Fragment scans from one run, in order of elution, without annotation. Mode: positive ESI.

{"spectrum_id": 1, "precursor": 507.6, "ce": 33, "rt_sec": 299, "mzs": [203.2,309.3,327.3,328.4,329.4,330.4,345.4,489.5], "intensities": [6.1,1.1,100.0,20.5,12.7,2.7,1.3,2.0]}

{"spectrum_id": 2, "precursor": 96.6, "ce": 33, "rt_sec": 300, "mzs": [95.9,97.0], "intensities": [100.0,35.6]}

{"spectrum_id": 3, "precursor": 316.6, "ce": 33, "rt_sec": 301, "mzs": [101.9,106.0,272.4,298.3,299.4], "intensities": [4.6,7.4,5.3,100.0,23.9]}

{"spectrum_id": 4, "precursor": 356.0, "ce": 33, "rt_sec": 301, "mzs": [161.1,195.0,197.1,267.2,285.4,303.4,320.3,321.3,337.4,338.2], "intensities": [7.1,13.6,100.0,8.3,5.8,18.5,7.5,27.0,29.8,58.4]}

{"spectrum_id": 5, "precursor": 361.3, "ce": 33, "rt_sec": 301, "mzs": [219.0,220.2,291.3,301.4,315.3,325.4,331.4,342.8,343.4,344.3], "intensities": [100.0,10.8,1.7,1.6,3.1,1.6,2.5,11.5,64.0,14.3]}

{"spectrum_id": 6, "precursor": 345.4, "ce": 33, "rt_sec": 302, "mzs": [231.9,243.1,245.1,246.2,284.4,289.2,309.3,312.6,327.3,328.4], "intensities": [1.6,1.6,18.1,3.4,1.8,12.9,3.2,1.8,100.0,17.3]}

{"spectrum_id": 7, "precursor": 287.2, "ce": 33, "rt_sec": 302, "mzs": [187.0,199.1,203.3,213.3,219.1,227.2,229.2,231.0,259.3,269.1], "intensities": [10.4,9.5,8.7,11.0,10.0,9.7,15.6,10.2,11.9,100.0]}

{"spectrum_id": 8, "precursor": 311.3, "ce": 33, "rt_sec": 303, "mzs": [237.2,255.1,293.2,294.2], "intensities": [29.9,45.9,100.0,1.1]}

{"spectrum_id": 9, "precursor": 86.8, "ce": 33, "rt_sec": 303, "mzs": [68.9,86.9], "intensities": [0.8,100.0]}

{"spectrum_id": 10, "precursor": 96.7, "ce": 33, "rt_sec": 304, "mzs": [95.9,96.9], "intensities": [100.0,29.7]}

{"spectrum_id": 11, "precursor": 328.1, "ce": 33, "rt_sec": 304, "mzs": [239.2,257.3,275.2,282.4,293.2,309.3,310.4,311.5], "intensities": [1.6,5.2,85.0,3.6,100.0,1.3,7.6,1.6]}

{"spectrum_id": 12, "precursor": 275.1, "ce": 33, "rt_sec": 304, "mzs": [119.0,145.0,147.1,159.1,173.2,183.2,201.1,239.2,256.3,257.3], "intensities": [13.4,15.1,18.4,13.3,17.3,12.8,18.0,36.0,15.8,100.0]}

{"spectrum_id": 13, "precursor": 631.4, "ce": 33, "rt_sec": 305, "mzs": [367.3,381.3,469.3,470.4,529.3], "intensities": [1.3,3.9,100.0,21.3,1.2]}

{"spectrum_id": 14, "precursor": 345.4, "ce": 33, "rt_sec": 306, "mzs": [245.2,283.3,298.5,309.1,310.4,315.3,317.3,326.5,327.2,328.2], "intensities": [11.6,7.7,6.3,9.2,4.0,3.7,5.9,40.5,100.0,29.9]}

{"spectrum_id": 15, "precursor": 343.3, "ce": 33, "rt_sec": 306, "mzs": [189.1,245.2,259.2,275.3,284.4,297.2,307.2,311.2,325.3,326.4], "intensities": [20.4,7.4,7.6,4.4,2.3,2.2,4.3,2.9,100.0,20.8]}

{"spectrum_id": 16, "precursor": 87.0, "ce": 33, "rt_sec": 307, "mzs": [86.0,86.9], "intensities": [22.2,100.0]}

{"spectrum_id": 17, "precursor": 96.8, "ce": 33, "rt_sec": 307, "mzs": [95.9,96.8], "intensities": [100.0,28.1]}

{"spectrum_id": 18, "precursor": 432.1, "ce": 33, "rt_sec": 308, "mzs": [295.3,397.5,415.2], "intensities": [1.9,1.9,100.0]}

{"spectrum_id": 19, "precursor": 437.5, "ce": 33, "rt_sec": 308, "mzs": [209.1,243.1,259.3,303.2,304.2,377.4,407.4,418.7,419.3,420.3], "intensities": [5.8,4.6,2.4,100.0,15.9,2.9,7.6,11.8,17.6,4.0]}

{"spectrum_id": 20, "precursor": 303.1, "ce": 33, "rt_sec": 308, "mzs": [161.1,163.2,181.2,227.2,229.1,243.3,245.2,257.3,267.3,285.3], "intensities": [6.8,10.7,6.4,16.3,5.9,9.5,11.2,14.2,19.3,100.0]}

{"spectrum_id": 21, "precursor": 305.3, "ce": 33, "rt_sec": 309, "mzs": [135.1,163.2,165.2,181.0,209.1,229.2,268.3,269.3,286.3,287.3], "intensities": [7.4,13.2,7.0,16.4,8.3,21.2,6.2,39.4,49.3,100.0]}

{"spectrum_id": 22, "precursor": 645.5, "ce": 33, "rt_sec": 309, "mzs": [381.3,395.4,483.5,484.4,543.3], "intensities": [3.0,3.0,100.0,19.7,1.5]}

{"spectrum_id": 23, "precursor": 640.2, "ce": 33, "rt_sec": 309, "mzs": [239.0,253.1,341.0,354.9,442.3,443.1,478.3], "intensities": [2.8,7.8,10.8,10.2,10.4,100.0,5.1]}

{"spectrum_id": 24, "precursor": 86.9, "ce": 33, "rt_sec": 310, "mzs": [86.0,86.9], "intensities": [13.7,100.0]}

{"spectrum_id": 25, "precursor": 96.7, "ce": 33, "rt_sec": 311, "mzs": [95.9,96.8], "intensities": [100.0,24.6]}

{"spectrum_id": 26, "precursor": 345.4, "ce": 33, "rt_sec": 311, "mzs": [219.2,247.3,276.2,298.5,303.3,309.3,315.1,326.3,327.3,328.3], "intensities": [4.2,10.7,3.6,3.6,8.5,4.5,4.3,13.6,100.0,18.0]}

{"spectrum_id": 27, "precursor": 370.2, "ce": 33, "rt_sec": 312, "mzs": [161.1,195.1,197.0,285.3,303.2,321.2,337.5,338.3,351.3,353.3], "intensities": [5.4,7.3,46.6,8.3,100.0,9.1,8.9,10.5,3.8,5.3]}

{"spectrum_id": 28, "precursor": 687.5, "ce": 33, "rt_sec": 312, "mzs": [227.1,381.2,382.3,395.4,483.5,484.5,585.4], "intensities": [1.8,5.8,1.0,4.1,100.0,19.0,2.2]}

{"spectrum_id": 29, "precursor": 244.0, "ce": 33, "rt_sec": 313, "mzs": [151.2,153.1,191.1,207.7,208.4,209.3,211.3,225.1,226.0,227.1], "intensities": [2.9,15.8,100.0,9.1,5.0,7.1,2.9,26.8,32.4,8.5]}

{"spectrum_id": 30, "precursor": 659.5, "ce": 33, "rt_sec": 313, "mzs": [395.3,396.3,497.3,498.4,557.5], "intensities": [6.0,1.4,100.0,23.3,2.1]}

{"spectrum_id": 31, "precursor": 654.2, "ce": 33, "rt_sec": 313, "mzs": [253.1,354.4,355.1,456.5,457.2,492.3], "intensities": [12.9,4.0,20.7,24.7,100.0,4.7]}

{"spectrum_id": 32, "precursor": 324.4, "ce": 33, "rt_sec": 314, "mzs": [100.1,113.1,221.1,244.4,280.4,286.4,287.4,288.4,305.3,306.3], "intensities": [24.5,8.0,10.3,7.5,8.4,7.4,19.0,18.8,27.1,100.0]}

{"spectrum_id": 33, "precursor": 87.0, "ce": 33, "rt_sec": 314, "mzs": [86.1,87.0], "intensities": [9.4,100.0]}

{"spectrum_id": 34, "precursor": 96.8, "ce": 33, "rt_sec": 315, "mzs": [95.8,96.9], "intensities": [100.0,43.5]}

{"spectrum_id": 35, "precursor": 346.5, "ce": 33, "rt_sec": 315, "mzs": [175.3,213.3,261.3,303.4,311.3,313.8,327.3,328.7,329.7,346.5], "intensities": [12.0,7.9,8.4,7.6,11.7,8.1,100.0,44.0,8.4,9.9]}

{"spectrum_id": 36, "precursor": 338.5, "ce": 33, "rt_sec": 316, "mzs": [149.1,212.3,226.3,240.3,254.2,268.4,303.3,304.4,321.4,322.4], "intensities": [6.4,6.1,6.4,7.0,7.3,7.6,73.3,12.2,100.0,13.4]}

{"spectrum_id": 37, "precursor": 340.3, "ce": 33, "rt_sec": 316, "mzs": [203.1,243.1,261.0,269.3,287.4,304.3,305.3,321.7,322.4,323.4], "intensities": [6.2,11.6,24.9,8.3,36.3,42.9,9.6,14.1,100.0,6.6]}

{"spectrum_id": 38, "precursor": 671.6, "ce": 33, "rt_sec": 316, "mzs": [305.3,347.2,365.1,421.3,509.5,510.4], "intensities": [1.8,7.4,14.5,7.8,100.0,24.7]}

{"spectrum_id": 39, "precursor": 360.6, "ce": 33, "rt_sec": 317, "mzs": [163.2,244.9,297.3,301.3,317.2,325.6,327.5,341.5,342.6,343.3], "intensities": [35.3,9.8,31.5,97.9,11.8,19.7,25.7,87.7,85.4,100.0]}

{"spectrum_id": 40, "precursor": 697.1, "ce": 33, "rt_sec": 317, "mzs": [483.5,485.6,486.5,501.5,664.7,665.8,677.8,679.1,679.7,680.7], "intensities": [41.1,100.0,23.6,29.2,19.1,20.0,19.3,27.2,52.4,15.5]}

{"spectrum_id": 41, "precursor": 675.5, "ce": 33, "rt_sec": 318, "mzs": [303.4,321.5,338.4,512.5], "intensities": [5.5,6.4,100.0,1.5]}

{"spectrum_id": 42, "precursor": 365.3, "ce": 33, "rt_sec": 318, "mzs": [228.1,243.1,244.0,296.9,315.2,319.4,329.4,332.9,347.3,348.1], "intensities": [2.5,100.0,14.8,4.9,3.2,5.5,2.6,2.9,5.3,2.3]}

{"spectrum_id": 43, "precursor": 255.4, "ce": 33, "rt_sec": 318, "mzs": [130.1,131.2,156.0,157.1], "intensities": [100.0,7.7,12.5,1.1]}

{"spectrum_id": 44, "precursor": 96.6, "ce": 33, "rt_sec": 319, "mzs": [95.8,96.9], "intensities": [100.0,37.7]}

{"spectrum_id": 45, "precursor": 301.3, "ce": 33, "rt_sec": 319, "mzs": [170.9,241.3,245.1,246.0,255.1,283.2,284.3], "intensities": [7.0,1.5,100.0,9.5,2.3,4.8,2.4]}

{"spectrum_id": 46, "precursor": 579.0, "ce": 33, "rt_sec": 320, "mzs": [301.3,509.4,510.4], "intensities": [100.0,3.0,1.9]}

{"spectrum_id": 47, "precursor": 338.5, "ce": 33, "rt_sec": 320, "mzs": [212.2,226.2,240.3,254.4,268.2,282.2,303.4,304.5,321.3,322.3], "intensities": [7.0,5.8,8.1,7.9,5.8,5.8,70.2,12.5,100.0,14.0]}

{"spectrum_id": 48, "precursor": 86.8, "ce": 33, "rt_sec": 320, "mzs": [86.2,86.9], "intensities": [9.4,100.0]}

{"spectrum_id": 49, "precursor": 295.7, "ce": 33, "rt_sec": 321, "mzs": [226.9,233.0,239.2,249.3,250.6,263.3,277.1,278.1,279.3,280.7], "intensities": [100.0,8.6,3.3,16.9,7.5,7.1,36.6,8.1,3.2,10.1]}

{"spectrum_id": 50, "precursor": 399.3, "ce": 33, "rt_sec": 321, "mzs": [143.1,199.1,200.1,225.0,299.2,300.3], "intensities": [1.0,31.3,1.0,1.3,100.0,4.3]}

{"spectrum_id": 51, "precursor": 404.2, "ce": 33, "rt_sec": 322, "mzs": [369.5,371.4,385.6,387.3], "intensities": [3.9,1.2,1.6,100.0]}

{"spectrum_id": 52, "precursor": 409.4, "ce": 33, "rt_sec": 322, "mzs": [144.3,227.2,258.1,265.2,324.8,341.0,361.9,363.5,391.4,392.9], "intensities": [59.0,51.9,45.1,56.4,59.0,72.3,50.8,49.3,100.0,58.9]}

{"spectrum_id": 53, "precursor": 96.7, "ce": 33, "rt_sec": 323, "mzs": [95.8,97.0], "intensities": [100.0,19.9]}

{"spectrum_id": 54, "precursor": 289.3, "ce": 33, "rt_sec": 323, "mzs": [133.2,135.2,161.2,191.2,201.2,215.2,229.2,231.2,245.2,271.3], "intensities": [3.6,3.2,3.0,3.1,3.5,5.7,3.2,18.7,7.0,100.0]}

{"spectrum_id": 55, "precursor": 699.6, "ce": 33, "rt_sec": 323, "mzs": [347.4,365.2,421.3,537.5,538.5], "intensities": [2.3,6.2,3.6,100.0,25.5]}

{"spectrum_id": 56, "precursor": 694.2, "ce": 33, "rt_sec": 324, "mzs": [335.4,353.3,467.5,469.4,483.6,497.4,514.7,659.5,663.6,676.4], "intensities": [24.4,80.2,16.5,20.9,30.4,100.0,34.3,61.7,51.9,22.5]}

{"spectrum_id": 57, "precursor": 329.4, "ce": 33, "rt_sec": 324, "mzs": [311.2,312.3], "intensities": [100.0,19.4]}

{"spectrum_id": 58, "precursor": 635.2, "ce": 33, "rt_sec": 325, "mzs": [329.3,335.4,599.8,600.8,616.8,617.6,618.7], "intensities": [100.0,1.2,1.8,1.3,1.5,7.4,5.2]}

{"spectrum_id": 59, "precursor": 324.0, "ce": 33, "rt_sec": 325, "mzs": [263.2,271.4,286.8,287.5,288.4,291.0,305.2,306.3,307.3,308.6], "intensities": [13.8,11.9,16.6,26.3,15.7,62.0,85.4,100.0,20.8,22.2]}

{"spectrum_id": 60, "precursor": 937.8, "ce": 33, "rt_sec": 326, "mzs": [405.3,497.6,519.5,520.5,659.6,660.7,681.6,682.7,775.7,776.8], "intensities": [3.2,5.0,7.3,1.8,70.7,18.2,100.0,31.5,10.6,4.1]}

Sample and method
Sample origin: Nicotiana tabacum
Material: leaf
Method: LC-MS positive ion mode, Thermo LTQ
Strain: White Burley
Title: M-CMV infected Nicotiana tabacum
Repository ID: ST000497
